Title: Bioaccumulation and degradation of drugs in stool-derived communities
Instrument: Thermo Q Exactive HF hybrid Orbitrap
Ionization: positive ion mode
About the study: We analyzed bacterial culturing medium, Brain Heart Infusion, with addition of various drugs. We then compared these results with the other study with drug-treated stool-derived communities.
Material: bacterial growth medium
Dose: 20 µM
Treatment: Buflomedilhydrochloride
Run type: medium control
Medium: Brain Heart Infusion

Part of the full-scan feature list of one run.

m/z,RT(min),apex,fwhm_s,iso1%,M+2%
360.199,3.03,7.0e5,4,-,-
618.310,3.03,6.7e5,3,-,-
489.115,3.03,6.6e5,2,-,-
287.177,3.03,6.3e5,2,-,-
409.734,3.03,5.8e5,3,-,-
244.124,3.03,5.8e5,2,-,-
363.199,3.03,5.3e5,2,-,-
298.685,3.03,5.3e5,2,-,-
803.378,3.03,4.7e5,2,-,-
287.244,3.03,4.7e5,3,-,-
258.679,3.03,4.6e5,3,-,-
525.315,3.03,4.4e5,2,-,-
315.688,3.03,4.3e5,2,-,-
459.256,3.03,4.1e5,3,-,-
278.682,3.03,3.6e5,2,-,-
280.169,3.03,3.5e5,4,-,-
202.147,3.03,3.5e5,3,-,-
487.242,3.03,3.3e5,2,-,-
475.757,3.03,3.1e5,2,-,-
373.682,3.03,3.1e5,3,-,-
591.294,3.04,3.9e6,2,61,-
289.162,3.04,3.8e6,2,15,19
290.146,3.04,3.5e6,2,-,-
199.132,3.04,1.7e6,2,19,-
318.130,3.04,1.5e6,4,12,-
325.148,3.04,1.3e6,2,26,-
295.150,3.04,1.3e6,3,-,-
335.193,3.04,1.2e6,2,22,-
404.227,3.04,1.2e6,2,46,-
376.219,3.04,1.1e6,4,-,-
332.193,3.04,9.5e5,4,-,-
402.283,3.04,7.0e5,3,-,-
252.163,3.04,6.9e5,3,-,-
383.240,3.04,5.9e5,4,-,-
408.209,3.04,4.5e5,5,-,-
287.681,3.04,4.4e5,3,-,-
307.205,3.04,4.4e5,2,-,-
286.685,3.04,4.0e5,3,-,-
294.677,3.04,3.9e5,4,-,-
434.223,3.04,3.8e5,2,-,-
542.774,3.04,3.6e5,2,-,-
292.163,3.04,3.5e5,3,-,-
512.247,3.04,3.5e5,3,-,-
325.167,3.04,3.4e5,2,-,-
440.717,3.04,3.3e5,2,-,-
321.208,3.04,3.1e5,3,-,-
404.214,3.04,3.6e6,3,15,-
518.265,3.04,2.4e6,3,51,-
517.335,3.04,2.3e6,2,28,-
363.188,3.04,1.4e6,3,21,-
374.276,3.04,1.1e6,3,-,-
187.642,3.04,8.9e5,3,18,-
432.220,3.04,8.6e5,2,-,-
391.194,3.04,6.0e5,3,-,-
319.173,3.04,5.4e5,2,-,-
309.695,3.04,4.4e5,2,-,-
623.216,3.04,4.1e5,3,-,-
366.213,3.04,3.4e5,3,72,-
390.210,3.04,3.1e5,3,-,-
362.204,3.05,1.9e6,3,-,-
201.645,3.05,1.6e6,3,-,-
266.166,3.05,1.3e6,3,30,-
390.198,3.05,1.2e6,2,-,-
237.163,3.05,8.4e5,4,28,-
213.208,3.05,7.4e5,5,-,-
252.169,3.05,6.8e5,3,29,-
391.182,3.05,6.1e5,2,-,-
410.213,3.05,5.0e5,3,-,-
272.682,3.05,4.8e5,4,-,-
265.674,3.05,4.6e5,3,-,-
419.213,3.05,3.9e5,3,-,-
347.168,3.05,3.2e5,2,-,-
98.594,3.05,3.1e5,4,-,-
349.172,3.06,1.7e6,2,13,-
173.134,3.06,9.3e5,3,-,-
238.166,3.06,6.2e5,3,-,-
551.195,3.06,5.2e5,2,-,-
377.167,3.06,4.5e5,3,-,-
401.263,3.06,4.4e5,2,43,-
308.159,3.06,3.5e5,2,-,-
250.159,3.06,3.5e5,2,-,-
476.711,3.06,3.2e5,2,-,-
302.687,3.06,3.2e5,2,-,-
388.713,3.06,3.2e5,4,-,-
351.717,3.06,3.2e5,2,-,-
259.627,3.07,1.3e6,2,28,-
401.895,3.07,4.3e5,3,53,-
491.788,3.07,1.6e6,3,51,-
420.715,3.07,8.0e5,3,39,-
328.194,3.07,6.8e5,3,49,-
300.198,3.07,5.9e5,3,-,-
200.637,3.07,5.5e5,3,-,-
587.310,3.07,4.5e5,2,-,-
237.158,3.07,3.6e5,2,-,-
301.685,3.07,3.3e5,5,-,-
316.188,3.08,4.2e6,5,37,-
151.035,3.08,1.3e6,3,14,13
178.071,3.08,8.4e5,3,-,-
192.087,3.08,8.0e5,3,-,-
226.082,3.08,6.2e5,11,-,-
156.593,3.08,4.7e5,3,-,-
475.739,3.08,3.6e5,3,39,-
190.107,3.08,3.6e5,11,-,-
373.178,3.08,3.0e5,3,-,-
142.590,3.09,5.2e5,3,-,-
484.780,3.09,3.2e5,3,39,-
187.629,3.10,7.1e5,3,-,-
201.632,3.10,4.6e5,3,23,-
202.635,3.10,4.3e5,3,-,-
166.114,3.10,1.6e6,3,-,-
152.111,3.10,9.1e5,3,-,-
352.118,3.10,7.9e5,2,-,-
380.217,3.10,6.8e5,3,43,-
346.245,3.10,6.7e5,3,15,-
312.178,3.10,5.3e5,4,-,-
261.037,3.10,3.8e5,3,-,-
173.626,3.10,3.5e5,3,34,-
143.597,3.10,3.4e5,3,-,-
374.251,3.10,3.4e5,3,-,-
188.632,3.10,3.3e5,3,-,-
303.214,3.11,2.3e6,3,12,-
477.772,3.11,4.3e5,3,36,-
216.632,3.11,4.1e5,3,-,-
376.256,3.11,3.7e5,3,-,-
216.140,3.11,3.0e5,4,-,-
275.208,3.12,2.9e6,3,14,-
412.231,3.12,4.1e5,3,-,-
532.309,3.12,3.3e5,3,24,-
266.658,3.13,9.2e5,3,29,-
86.097,3.15,2.8e6,7,-,-
357.693,3.15,6.9e5,4,36,-
118.065,3.17,1.9e6,34,-,-
60.045,3.17,1.4e6,5,-,-
426.223,3.18,1.3e6,4,46,-
233.125,3.19,3.8e5,11,-,-
118.065,3.19,2.0e6,2,-,-
380.235,3.19,3.4e5,5,41,-
284.484,3.20,6.1e5,4,43,-
81.017,3.21,1.2e6,14,-,-
61.040,3.22,8.7e5,11,-,-
107.071,3.24,9.9e5,18,-,-
553.916,3.24,4.1e5,11,-,-
118.065,3.25,2.0e6,3,-,-
390.704,3.25,4.8e5,8,42,-
214.080,3.26,3.3e5,11,-,-
90.055,3.26,2.2e6,4,-,-
167.013,3.27,8.1e5,13,-,-
86.097,3.28,2.6e6,5,-,-
118.065,3.29,2.2e6,2,-,-
81.017,3.29,1.4e6,3,-,-
125.986,3.29,9.4e5,14,-,-
214.101,3.29,3.7e5,17,-,-
147.169,3.29,3.0e5,13,-,-
159.969,3.32,9.6e5,29,-,-
118.065,3.33,2.4e6,3,-,-
81.017,3.33,1.5e6,8,-,-
146.165,3.34,3.4e6,16,-,-
141.959,3.34,2.8e6,30,-,-
95.049,3.34,7.1e5,23,-,-
86.097,3.35,2.8e6,3,-,-
242.983,3.35,1.7e6,22,-,-
90.092,3.35,6.9e5,25,7,-
90.055,3.36,2.0e6,5,-,-
169.977,3.36,3.5e5,22,-,-
74.097,3.37,2.4e6,14,-,-
60.045,3.38,1.7e6,13,-,-
61.040,3.38,1.3e6,9,-,-
214.102,3.38,4.1e5,13,-,-
118.065,3.38,2.3e6,4,-,-
113.964,3.38,8.3e5,30,-,-
61.040,3.41,1.3e6,3,-,-
86.097,3.42,2.4e6,3,-,-
100.076,3.43,1.2e6,18,-,-
118.065,3.44,2.4e6,4,-,-
214.101,3.45,3.8e5,5,-,-
91.055,3.45,3.2e5,23,-,-
61.040,3.45,1.5e6,2,-,-
118.065,3.48,2.3e6,11,-,-
74.097,3.49,2.2e6,6,-,-
86.097,3.49,2.5e6,6,-,-
90.055,3.49,2.3e6,9,-,-
60.045,3.49,1.6e6,3,-,-
61.040,3.51,1.4e6,5,-,-
328.915,3.51,3.4e5,22,-,-
74.097,3.53,2.0e6,2,-,-
61.040,3.57,1.4e6,2,-,-
60.045,3.59,1.9e6,6,-,-
61.040,3.59,1.6e6,2,-,-
107.071,3.59,1.1e6,22,-,-
102.128,3.59,1.1e6,20,-,-
60.045,3.63,1.9e6,5,-,-
60.045,3.64,1.8e6,2,-,-
74.097,3.67,1.8e6,4,-,-
118.065,3.70,2.1e6,2,-,-
60.045,3.70,2.1e6,3,-,-
74.097,3.73,1.7e6,4,-,-
124.087,3.73,9.2e5,21,-,-
60.045,3.74,2.2e6,4,-,-
118.065,3.74,1.9e6,2,-,-
102.128,3.75,1.3e6,2,-,-
